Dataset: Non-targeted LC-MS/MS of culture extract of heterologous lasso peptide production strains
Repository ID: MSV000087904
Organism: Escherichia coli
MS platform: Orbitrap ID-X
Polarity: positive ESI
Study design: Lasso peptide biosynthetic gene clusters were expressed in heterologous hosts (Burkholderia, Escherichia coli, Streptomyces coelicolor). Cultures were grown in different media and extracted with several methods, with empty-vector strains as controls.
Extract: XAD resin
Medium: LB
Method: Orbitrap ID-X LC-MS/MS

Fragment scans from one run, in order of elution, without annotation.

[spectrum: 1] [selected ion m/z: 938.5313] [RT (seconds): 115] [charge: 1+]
# Peak m/z  Abundance
129.066  1
129.102  48
215.139  15
240.099  1
240.135  5
343.234  3
351.167  3
368.193  4
465.246  3
564.314  2
582.324  100

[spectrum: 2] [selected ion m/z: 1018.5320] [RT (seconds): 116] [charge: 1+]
# Peak m/z  Abundance
129.102  46
156.077  1
215.139  14
240.098  1
240.135  4
244.129  1
343.234  3
351.166  3
368.194  4
437.215  3
465.246  3
564.314  2
582.324  100
1018.522  4

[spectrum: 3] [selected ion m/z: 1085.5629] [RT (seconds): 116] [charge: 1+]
# Peak m/z  Abundance
129.102  47
215.139  15
240.135  4
244.129  3
343.234  3
351.167  3
368.193  4
465.246  3
504.246  2
564.314  2
565.298  1
582.324  100
583.326  3
584.330  2
585.332  1

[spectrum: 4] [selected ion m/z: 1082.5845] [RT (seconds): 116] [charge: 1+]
# Peak m/z  Abundance
129.102  46
215.139  14
240.099  1
240.135  5
343.234  3
351.167  3
368.194  4
465.246  3
564.314  2
582.325  100

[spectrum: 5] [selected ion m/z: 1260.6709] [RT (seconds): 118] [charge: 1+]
# Peak m/z  Abundance
129.102  2
147.076  1
155.093  6
186.088  1
244.130  15
248.115  3
249.099  7
266.125  16
288.110  3
299.173  3
305.137  5
323.147  10
373.200  2
401.194  1
408.237  12
436.232  33
542.293  2
582.325  4
644.313  1
661.341  1
662.326  1
679.352  100
680.355  2

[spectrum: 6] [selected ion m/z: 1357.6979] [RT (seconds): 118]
# Peak m/z  Abundance
147.077  1
155.093  6
186.088  1
221.104  1
244.130  14
248.115  3
249.099  7
266.125  18
287.126  1
288.110  3
299.173  3
305.137  6
323.147  10
373.200  2
401.194  1
408.237  11
436.231  31
542.294  2
644.315  1
661.341  1
662.326  1
679.352  100
680.354  3

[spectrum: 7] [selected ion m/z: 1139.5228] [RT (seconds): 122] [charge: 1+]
# Peak m/z  Abundance
136.076  3
155.118  3
173.129  3
185.056  4
187.108  78
198.088  4
202.082  33
203.103  15
257.124  6
259.104  6
267.110  5
268.093  13
275.136  5
285.120  100
286.105  3
286.177  3
303.131  49
330.176  2
338.182  2
339.167  3
356.193  10
357.177  3
358.173  5
366.177  11
374.205  9
384.189  85
402.200  86
588.298  29

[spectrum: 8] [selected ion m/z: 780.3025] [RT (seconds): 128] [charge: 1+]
# Peak m/z  Abundance
101.070  85
120.065  12
129.065  16
155.080  15
161.037  23
172.107  7
183.076  19
200.102  28
203.102  8
209.040  39
209.091  9
217.118  53
237.035  23
254.062  8
278.062  18
297.119  14
310.148  22
311.134  16
327.165  22
328.159  26
345.176  10
365.094  78
418.121  13
436.132  100
453.158  31
546.180  15
547.163  16
564.190  81

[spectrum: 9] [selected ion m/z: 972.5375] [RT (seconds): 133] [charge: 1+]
# Peak m/z  Abundance
119.081  5
130.050  2
147.076  9
153.102  2
157.134  2
171.113  2
181.097  1
195.076  4
199.108  3
202.118  1
212.103  2
213.087  4
215.139  57
227.103  4
230.114  28
244.129  100
252.098  2
270.109  1
287.136  2
296.124  2
298.176  5
313.151  1
314.135  3
316.187  24
331.161  25
428.250  18
527.281  20
545.292  23

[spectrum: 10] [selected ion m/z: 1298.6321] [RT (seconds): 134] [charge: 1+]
# Peak m/z  Abundance
217.118  3
221.103  7
235.119  20
266.125  7
276.109  3
285.102  8
314.171  12
339.203  2
349.162  10
363.177  16
391.173  4
413.161  10
474.209  3
545.319  2
573.315  8
583.274  3
600.301  4
647.272  3
664.298  4
711.331  9
747.334  2
775.330  13
886.476  10
893.466  2
921.468  7
985.465  11
1234.629  19
1298.627  100

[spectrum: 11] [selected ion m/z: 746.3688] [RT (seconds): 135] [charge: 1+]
# Peak m/z  Abundance
84.046  23
84.082  29
86.098  56
87.057  23
106.051  18
115.052  21
129.104  85
132.079  41
171.116  29
209.060  18
217.086  24
226.087  50
226.122  18
229.159  17
243.113  100
258.113  17
271.146  22
339.209  25
345.147  36
355.132  23
363.160  18
372.159  40
384.232  33
442.165  21
477.203  23
495.266  32
512.292  32
641.339  33

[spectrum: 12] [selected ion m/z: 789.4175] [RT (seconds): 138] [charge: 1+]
# Peak m/z  Abundance
86.096  1
116.071  3
125.071  1
136.076  2
147.076  5
153.102  3
181.097  8
200.074  2
217.101  4
227.103  2
229.155  16
233.129  20
239.139  15
241.155  2
244.129  57
245.096  9
245.132  1
261.124  14
266.150  2
267.134  9
279.134  3
294.182  5
312.192  25
341.153  2
358.179  20
376.190  100
414.235  7
789.412  2

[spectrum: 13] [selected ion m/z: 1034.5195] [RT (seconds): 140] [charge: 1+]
# Peak m/z  Abundance
129.102  6
132.076  3
147.076  3
226.082  5
226.118  3
241.081  3
243.108  11
244.129  19
258.108  8
259.092  5
276.119  4
339.203  4
355.124  5
356.108  3
373.135  6
376.191  3
384.225  8
390.163  11
401.252  3
495.256  6
512.281  8
591.289  5
641.324  3
642.308  6
659.335  100
660.333  4
678.318  5
1034.507  11

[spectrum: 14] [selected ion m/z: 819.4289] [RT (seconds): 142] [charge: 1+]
# Peak m/z  Abundance
125.071  2
147.077  3
153.102  3
173.129  1
181.097  8
217.101  6
218.085  2
229.155  17
233.129  4
239.140  15
244.130  26
245.096  11
246.079  1
261.124  3
266.151  2
267.134  9
294.182  7
312.193  29
331.169  1
341.153  3
358.180  28
359.165  2
376.191  100
444.245  3

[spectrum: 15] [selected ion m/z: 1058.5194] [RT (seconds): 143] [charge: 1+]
# Peak m/z  Abundance
129.102  7
133.032  1
150.058  7
181.097  3
195.113  2
209.093  3
217.134  2
222.124  4
235.119  1
240.135  7
244.129  8
245.129  2
247.111  71
286.141  1
323.172  2
333.155  1
341.182  3
351.166  7
358.143  3
369.178  11
376.155  3
430.245  2
466.230  2
488.251  6
488.312  1
597.269  2
615.281  100
1058.532  8

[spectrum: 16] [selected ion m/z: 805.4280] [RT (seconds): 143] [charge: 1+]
# Peak m/z  Abundance
110.071  3
129.102  12
147.077  2
183.150  2
187.108  2
188.071  3
199.108  2
205.098  3
208.145  2
209.129  4
217.119  3
226.156  22
235.119  2
244.130  9
244.166  2
245.133  4
263.107  15
265.167  2
302.151  42
314.172  3
359.265  2
376.191  2
394.225  2
412.235  12
413.220  2
430.246  100
447.227  4
805.426  11

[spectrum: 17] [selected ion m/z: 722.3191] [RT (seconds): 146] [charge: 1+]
# Peak m/z  Abundance
84.046  5
101.073  6
110.073  13
147.079  5
216.102  6
217.086  6
226.123  16
227.126  7
244.134  33
245.137  6
266.130  5
267.123  7
323.178  6
324.181  6
328.172  6
329.175  6
331.168  22
332.171  15
349.133  8
350.135  7
367.155  6
392.172  5
393.176  8
428.223  81
429.226  100
437.242  7
480.249  10
680.368  5

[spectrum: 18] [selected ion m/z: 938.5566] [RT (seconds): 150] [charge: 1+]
# Peak m/z  Abundance
110.071  10
171.113  5
183.150  30
199.108  6
211.145  21
213.087  4
213.124  6
215.140  6
217.119  50
244.130  3
268.166  5
294.182  2
300.157  5
312.193  45
314.136  3
318.167  31
322.152  4
332.137  3
350.147  12
371.157  4
456.246  4
484.241  3
510.293  6
528.303  100
562.227  5
589.283  8
720.294  4
833.377  6

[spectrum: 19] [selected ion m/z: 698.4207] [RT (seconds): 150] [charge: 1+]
# Peak m/z  Abundance
84.046  4
84.082  11
86.098  5
101.073  3
110.073  4
115.089  16
129.104  18
133.063  9
197.132  3
198.128  15
213.127  11
214.160  3
226.085  3
226.096  6
226.123  100
242.155  3
246.150  6
339.210  37
356.201  5
357.183  3
374.211  4
422.286  2
437.213  3
454.240  19
471.186  3
471.266  68
566.380  3
570.337  3

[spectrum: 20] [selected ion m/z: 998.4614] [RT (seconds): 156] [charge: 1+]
# Peak m/z  Abundance
110.071  22
156.077  1
209.104  3
227.114  15
230.114  7
391.210  11
419.205  12
437.216  3
490.242  3
497.271  3
508.251  100
509.255  1

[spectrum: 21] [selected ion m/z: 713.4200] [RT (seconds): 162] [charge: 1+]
# Peak m/z  Abundance
84.046  3
84.082  7
86.098  2
115.088  15
129.068  2
129.104  12
148.063  8
197.132  3
198.127  16
210.164  2
214.159  3
224.144  2
226.084  3
226.096  6
226.123  100
242.155  2
261.150  4
339.210  30
371.200  8
389.212  5
453.291  2
469.239  9
486.143  2
486.181  3
486.266  78
538.382  2
566.378  3
585.337  3

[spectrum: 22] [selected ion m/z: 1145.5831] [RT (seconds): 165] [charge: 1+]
# Peak m/z  Abundance
120.081  10
126.055  1
129.102  2
198.124  2
213.087  1
215.139  2
216.098  2
217.082  3
217.134  26
226.119  12
230.114  20
231.117  2
234.109  2
244.130  4
245.129  16
313.151  2
314.135  3
323.172  2
331.161  29
342.182  2
428.215  35
442.246  2
470.239  5
557.273  1
571.308  3
575.282  100
591.278  3
761.383  2

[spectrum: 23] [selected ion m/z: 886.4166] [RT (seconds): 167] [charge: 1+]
# Peak m/z  Abundance
98.060  4
129.102  5
156.077  8
167.118  4
195.113  11
197.129  4
199.108  9
217.118  6
226.156  9
227.103  26
235.119  26
296.124  6
296.162  11
314.172  14
324.156  49
340.187  9
363.177  12
409.246  14
437.240  18
454.230  5
522.219  10
534.258  4
551.283  9
552.268  5
573.305  16
635.304  9
653.313  17
670.340  100

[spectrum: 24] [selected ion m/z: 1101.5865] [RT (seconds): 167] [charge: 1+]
# Peak m/z  Abundance
110.071  2
126.055  2
183.149  7
184.153  1
195.113  2
199.108  1
211.144  8
212.147  1
217.119  31
218.122  6
229.155  4
230.114  5
296.161  1
308.197  2
314.172  100
315.175  40
350.139  3
376.192  2
463.230  3
524.308  27
525.311  28
543.313  3
578.286  3
579.289  3
699.365  4

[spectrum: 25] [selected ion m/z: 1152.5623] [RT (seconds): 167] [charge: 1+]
# Peak m/z  Abundance
120.081  11
126.055  1
198.124  2
216.098  3
217.082  2
217.134  26
226.119  11
229.155  2
230.114  2
234.109  3
235.119  4
244.129  2
245.129  17
266.125  2
313.152  2
314.135  2
314.173  2
323.171  2
331.162  26
339.202  2
342.181  2
363.177  2
428.215  35
470.241  5
488.249  1
575.283  100
578.286  2
582.326  2

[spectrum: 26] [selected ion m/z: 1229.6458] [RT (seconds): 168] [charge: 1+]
# Peak m/z  Abundance
126.055  2
180.113  3
181.097  2
183.149  3
195.113  2
198.124  1
207.101  2
208.108  14
209.092  3
211.144  3
217.118  26
226.119  4
276.171  5
296.161  4
314.171  96
321.193  7
322.176  11
339.203  13
391.235  3
419.229  4
427.256  8
436.255  2
617.328  4
634.355  38
635.340  6
652.365  100
652.462  2

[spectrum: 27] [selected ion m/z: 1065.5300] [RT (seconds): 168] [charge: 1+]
# Peak m/z  Abundance
120.081  9
126.055  2
130.050  1
147.076  5
183.150  1
203.104  1
217.134  28
218.122  2
227.104  2
229.155  4
231.099  1
244.130  38
245.129  21
312.193  1
314.173  2
341.183  36
342.183  2
350.140  3
376.191  3
486.295  3
487.298  2
488.182  1
488.253  100
578.289  5
739.381  1
909.453  2
1065.546  7

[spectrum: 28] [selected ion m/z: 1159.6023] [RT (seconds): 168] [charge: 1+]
# Peak m/z  Abundance
147.076  7
181.097  5
183.150  3
198.124  11
203.103  4
209.093  6
217.119  18
226.119  37
227.103  3
229.155  26
231.098  3
244.130  68
294.182  3
311.209  18
312.193  5
314.172  3
332.129  5
339.203  59
350.139  23
358.180  3
376.191  17
514.289  4
536.269  6
560.283  5
578.286  39
580.289  3
582.325  100
600.268  8

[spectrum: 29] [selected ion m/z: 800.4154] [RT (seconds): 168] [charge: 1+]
# Peak m/z  Abundance
86.096  19
129.102  48
185.165  14
187.107  17
216.097  14
217.118  57
226.118  25
240.134  33
244.092  23
244.128  12
285.119  35
321.192  36
339.202  34
343.160  12
357.176  14
360.139  13
384.188  26
436.220  14
453.244  13
497.270  16
515.281  16
541.297  31
582.289  18
596.335  22
597.323  13
614.350  22
695.369  28
800.414  100

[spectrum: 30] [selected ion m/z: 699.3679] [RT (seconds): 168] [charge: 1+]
# Peak m/z  Abundance
84.046  4
126.130  15
132.079  5
169.136  16
183.152  59
197.132  5
211.113  3
211.123  5
211.148  100
226.086  4
243.113  9
258.113  8
259.097  5
276.124  4
282.223  7
310.219  38
311.178  7
355.131  7
356.116  4
373.143  7
390.170  8
396.269  4
424.264  28
425.249  5
441.291  7
552.325  16
553.308  4
682.354  12

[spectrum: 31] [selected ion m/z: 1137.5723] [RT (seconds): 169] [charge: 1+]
# Peak m/z  Abundance
120.048  3
148.043  4
181.098  3
203.103  6
217.119  36
229.155  40
231.099  7
244.129  3
245.096  3
259.076  4
267.135  5
268.130  6
288.102  3
294.181  2
312.192  7
314.118  2
314.172  7
330.203  2
332.128  13
350.138  51
358.180  8
376.191  37
447.191  2
477.239  2
514.286  11
560.282  11
578.286  100
652.365  7

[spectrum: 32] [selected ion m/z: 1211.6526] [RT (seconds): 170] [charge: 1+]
# Peak m/z  Abundance
157.097  2
180.113  3
183.149  3
195.113  3
203.103  3
208.108  11
209.092  3
211.144  4
217.119  23
226.119  5
244.129  10
276.171  4
296.161  4
314.172  95
321.193  6
322.176  10
339.203  14
391.236  3
419.230  4
427.256  7
504.246  3
524.275  2
617.329  5
634.356  36
635.342  6
652.366  100
653.369  2
757.373  11

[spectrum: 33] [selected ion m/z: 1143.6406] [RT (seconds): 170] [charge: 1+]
# Peak m/z  Abundance
130.050  5
147.076  17
183.149  20
211.144  17
227.103  2
233.129  6
244.129  53
260.161  8
261.124  3
268.166  1
324.229  6
357.213  22
407.193  2
431.230  1
470.297  100
504.245  24
674.350  14

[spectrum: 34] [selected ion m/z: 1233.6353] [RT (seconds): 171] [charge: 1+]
# Peak m/z  Abundance
129.102  1
130.050  3
143.118  1
147.076  9
226.119  1
226.156  2
227.103  3
233.129  10
244.130  100
245.133  2
261.124  6
268.166  2
314.171  1
357.250  1
403.236  1
407.194  3
431.232  2
504.246  46
505.249  2
559.327  2
560.325  2
674.351  24
675.354  2
710.304  1
1233.619  4

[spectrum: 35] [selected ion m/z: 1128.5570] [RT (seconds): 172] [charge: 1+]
# Peak m/z  Abundance
130.050  2
143.118  1
147.076  8
227.103  3
233.129  10
244.130  100
261.124  6
268.166  3
403.235  1
407.194  3
431.230  2
504.246  47
674.351  30

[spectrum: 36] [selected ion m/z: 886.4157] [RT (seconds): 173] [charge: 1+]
# Peak m/z  Abundance
195.113  9
199.107  7
227.103  22
228.106  8
296.124  5
296.161  7
297.165  4
324.156  31
325.159  19
340.186  6
341.187  6
409.246  7
410.249  8
437.240  10
438.243  12
522.219  5
523.221  7
551.283  5
552.283  10
570.296  4
573.289  4
574.292  6
636.306  7
653.320  9
654.317  19
670.340  26
671.343  100
768.357  5

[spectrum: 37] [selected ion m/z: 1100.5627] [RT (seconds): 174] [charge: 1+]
# Peak m/z  Abundance
130.050  3
143.118  2
147.076  9
148.080  1
183.150  1
226.120  2
227.103  4
233.129  10
234.132  4
244.130  100
245.133  31
246.135  8
261.124  5
262.127  2
268.167  2
314.173  1
316.188  1
407.194  2
408.196  1
431.230  2
504.247  27
505.250  23
506.252  12
575.283  1
672.357  3
674.351  12
675.355  13
676.357  12

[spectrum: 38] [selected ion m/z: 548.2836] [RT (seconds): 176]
# Peak m/z  Abundance
83.060  2
86.096  5
93.045  2
110.071  100
156.077  5
166.062  1
181.109  1
191.046  2
209.057  20
209.104  6
223.156  4
227.115  22
235.120  3
251.152  2
253.131  2
340.200  2
362.184  1
405.227  4
431.207  7
433.222  5
459.201  6

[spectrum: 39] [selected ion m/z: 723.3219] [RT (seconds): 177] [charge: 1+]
# Peak m/z  Abundance
98.062  5
110.073  7
126.057  4
195.116  4
203.122  4
216.102  7
217.086  5
226.123  14
227.126  6
234.113  4
235.123  7
245.100  4
253.134  6
267.122  8
268.125  5
295.117  4
323.178  7
324.181  6
328.172  6
329.176  7
331.168  22
332.171  16
358.187  6
392.172  5
393.176  8
428.223  77
429.226  100
608.334  4

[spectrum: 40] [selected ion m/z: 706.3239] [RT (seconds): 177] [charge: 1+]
# Peak m/z  Abundance
84.046  2
98.062  3
101.073  2
115.089  2
126.058  2
195.118  3
198.129  2
206.105  2
216.104  6
217.088  5
226.125  13
234.115  4
244.136  1
251.128  9
279.124  4
305.169  2
313.159  2
314.143  3
323.180  5
331.121  2
331.170  24
341.191  4
376.180  2
410.215  2
428.124  3
428.154  6
428.226  100
428.299  2

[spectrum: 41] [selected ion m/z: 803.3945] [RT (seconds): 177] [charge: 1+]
# Peak m/z  Abundance
115.087  5
129.102  1
136.076  2
143.118  2
171.113  2
198.124  7
226.119  36
233.129  15
241.082  3
244.129  2
258.108  11
259.092  8
261.123  8
268.166  3
276.119  8
355.161  2
356.145  11
373.172  100
431.230  1
486.234  3
536.234  5
633.287  42
803.401  7

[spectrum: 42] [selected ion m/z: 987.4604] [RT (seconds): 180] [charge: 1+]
# Peak m/z  Abundance
120.081  2
129.102  3
130.050  4
147.076  11
217.134  2
222.124  3
226.120  1
227.103  5
240.135  4
244.130  85
245.129  2
304.166  1
309.193  1
337.188  2
359.208  1
369.193  6
387.204  4
391.199  11
437.204  2
438.208  1
456.262  2
484.256  4
585.324  1
613.297  1
630.325  100
725.318  1

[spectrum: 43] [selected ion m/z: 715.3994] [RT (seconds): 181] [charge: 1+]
# Peak m/z  Abundance
84.082  14
86.098  100
110.073  12
129.104  40
186.091  23
199.184  62
205.086  29
214.123  14
227.180  27
229.159  15
244.134  17
253.232  12
257.166  64
271.145  11
271.182  20
285.162  43
299.177  24
304.157  12
314.183  13
353.225  10
370.252  20
384.269  12
398.248  55
412.265  15
418.202  19
483.339  20
489.240  32
511.334  39

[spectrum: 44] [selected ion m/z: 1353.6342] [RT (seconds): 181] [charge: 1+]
# Peak m/z  Abundance
120.081  2
129.102  3
130.050  5
147.076  12
217.134  2
222.124  3
226.119  1
227.103  5
240.135  3
244.130  81
245.130  2
337.188  2
341.183  3
342.186  1
359.207  1
369.193  6
387.204  4
391.199  10
428.215  1
437.204  2
456.261  2
484.254  3
585.318  1
630.325  100
631.330  1
636.294  1
724.315  2
1353.653  2

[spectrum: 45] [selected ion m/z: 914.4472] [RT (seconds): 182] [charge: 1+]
# Peak m/z  Abundance
129.102  36
195.113  6
217.119  17
226.119  15
231.098  7
244.130  36
245.133  8
302.151  6
314.172  7
337.152  12
355.162  28
394.175  12
420.190  23
438.201  20
456.211  20
468.246  12
549.233  8
557.259  7
567.243  12
585.253  34
586.330  16
587.333  17
652.342  6
670.345  40
671.357  7
680.328  16
698.338  89
914.458  100

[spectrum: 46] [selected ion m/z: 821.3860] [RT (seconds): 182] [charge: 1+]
# Peak m/z  Abundance
120.081  5
129.102  3
147.077  5
166.087  14
195.113  4
216.099  5
217.082  4
217.134  7
219.080  9
226.119  15
233.129  4
234.109  3
244.130  49
245.130  6
247.112  8
254.150  4
318.149  14
323.172  8
331.162  24
394.180  3
410.207  7
420.160  5
428.215  100
504.246  21
575.282  22
578.266  6
716.342  4
821.398  16

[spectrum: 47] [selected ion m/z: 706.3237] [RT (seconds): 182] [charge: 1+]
# Peak m/z  Abundance
84.046  3
98.062  5
101.073  3
126.058  3
195.117  4
198.128  3
216.104  8
217.087  6
217.105  3
226.124  16
227.128  7
234.114  5
251.128  11
252.131  6
279.124  4
280.127  3
323.180  5
324.183  4
331.170  24
332.173  16
341.189  2
342.194  3
428.124  3
428.154  5
428.226  78
429.127  3
429.156  6
429.229  100

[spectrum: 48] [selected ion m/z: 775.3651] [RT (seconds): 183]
# Peak m/z  Abundance
115.087  7
169.134  5
181.098  4
191.082  11
198.124  8
226.119  46
230.114  9
231.098  6
233.130  26
244.130  12
245.096  5
248.125  5
261.125  13
268.166  4
292.130  5
310.141  4
327.167  12
328.151  9
345.178  100
356.128  41
377.220  5
441.217  16
462.236  5
469.212  8
508.239  5
526.234  18
605.294  36
625.303  6

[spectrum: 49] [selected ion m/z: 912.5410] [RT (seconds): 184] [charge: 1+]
# Peak m/z  Abundance
101.071  6
110.071  3
115.086  3
148.060  6
156.077  3
169.133  7
197.128  8
198.124  3
214.155  2
226.119  26
229.155  8
242.151  2
244.129  7
244.165  2
245.113  11
261.144  2
307.177  3
325.188  9
328.224  5
339.203  10
371.193  6
389.204  5
410.277  3
438.272  8
469.230  4
486.256  21
585.325  100
912.528  7

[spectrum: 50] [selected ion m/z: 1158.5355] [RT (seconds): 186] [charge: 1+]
# Peak m/z  Abundance
116.070  4
136.076  8
147.076  1
169.133  11
183.149  1
197.129  9
201.123  1
227.103  16
229.118  3
233.129  15
244.129  10
245.112  2
245.133  3
261.124  16
293.113  1
326.171  17
342.181  4
344.182  3
360.192  10
441.235  6
461.239  6
489.234  34
507.244  1
553.334  5
554.337  7
555.340  4
604.297  100
605.300  2

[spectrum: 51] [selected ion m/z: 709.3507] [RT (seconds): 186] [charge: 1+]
# Peak m/z  Abundance
205.101  10
215.143  81
221.133  25
230.143  5
233.097  5
233.133  7
249.128  37
251.144  17
261.128  59
269.155  7
279.140  23
287.166  7
297.151  9
315.162  15
350.178  46
380.190  17
385.253  11
395.238  7
428.223  10
429.227  15
430.229  6
431.229  6
463.265  100
475.264  50
477.217  9
493.276  62
511.287  10
529.297  6
